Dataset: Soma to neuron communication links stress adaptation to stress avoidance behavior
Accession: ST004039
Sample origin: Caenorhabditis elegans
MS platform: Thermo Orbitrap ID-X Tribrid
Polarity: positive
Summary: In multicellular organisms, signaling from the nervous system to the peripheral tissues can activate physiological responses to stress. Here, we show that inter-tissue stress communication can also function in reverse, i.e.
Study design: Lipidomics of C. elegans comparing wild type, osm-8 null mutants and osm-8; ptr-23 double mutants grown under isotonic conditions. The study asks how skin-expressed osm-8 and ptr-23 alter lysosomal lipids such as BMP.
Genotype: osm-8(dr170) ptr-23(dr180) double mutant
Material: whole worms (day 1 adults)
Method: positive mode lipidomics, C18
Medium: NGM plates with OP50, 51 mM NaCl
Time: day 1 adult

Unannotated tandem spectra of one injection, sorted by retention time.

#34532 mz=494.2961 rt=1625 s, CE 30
very strong (over 60%): 255.3006,59.0601,90.7514,212.9894,184.6224,195.3553.

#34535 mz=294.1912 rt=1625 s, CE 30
very strong (over 60%): 99.5630,246.0613,210.8377,86.5528,290.0253,70.5399,135.5258,50.1512.

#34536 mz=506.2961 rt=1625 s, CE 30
very strong (over 60%): 88.1122. strong (25 to 60%): 99.0440,97.0642,292.2820,189.0265.

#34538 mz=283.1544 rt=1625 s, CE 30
very strong (over 60%): 104.9922,193.4798,283.1536,140.6156,238.7603,50.8469,61.5358,72.6173.

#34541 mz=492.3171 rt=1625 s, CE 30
very strong (over 60%): 59.0604,88.1125,113.0596,180.5932. strong (25 to 60%): 59.5016.

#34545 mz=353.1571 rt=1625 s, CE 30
very strong (over 60%): 353.1563. strong (25 to 60%): 67.6392,84.2825,56.3799.

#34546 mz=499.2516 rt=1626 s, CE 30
very strong (over 60%): 337.5522,79.6773,318.0123.

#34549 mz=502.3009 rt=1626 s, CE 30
very strong (over 60%): 88.1121,125.3596. strong (25 to 60%): 464.0097,105.1268,72.8538,124.3238,183.6420,55.3598.

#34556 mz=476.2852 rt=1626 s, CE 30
very strong (over 60%): 59.0601,113.0601,74.0962,99.0436,88.1123.

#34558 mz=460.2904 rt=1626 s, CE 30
very strong (over 60%): 88.1120. strong (25 to 60%): 446.9095,119.0853,104.9916.

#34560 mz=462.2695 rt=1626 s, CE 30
very strong (over 60%): 88.1122,102.1271. strong (25 to 60%): 123.0806,97.0651,107.9671,113.0601,305.0535.

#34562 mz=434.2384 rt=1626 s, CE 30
very strong (over 60%): 88.1121,74.0965. strong (25 to 60%): 99.0436,235.8124,97.0647,71.8846,258.0822.
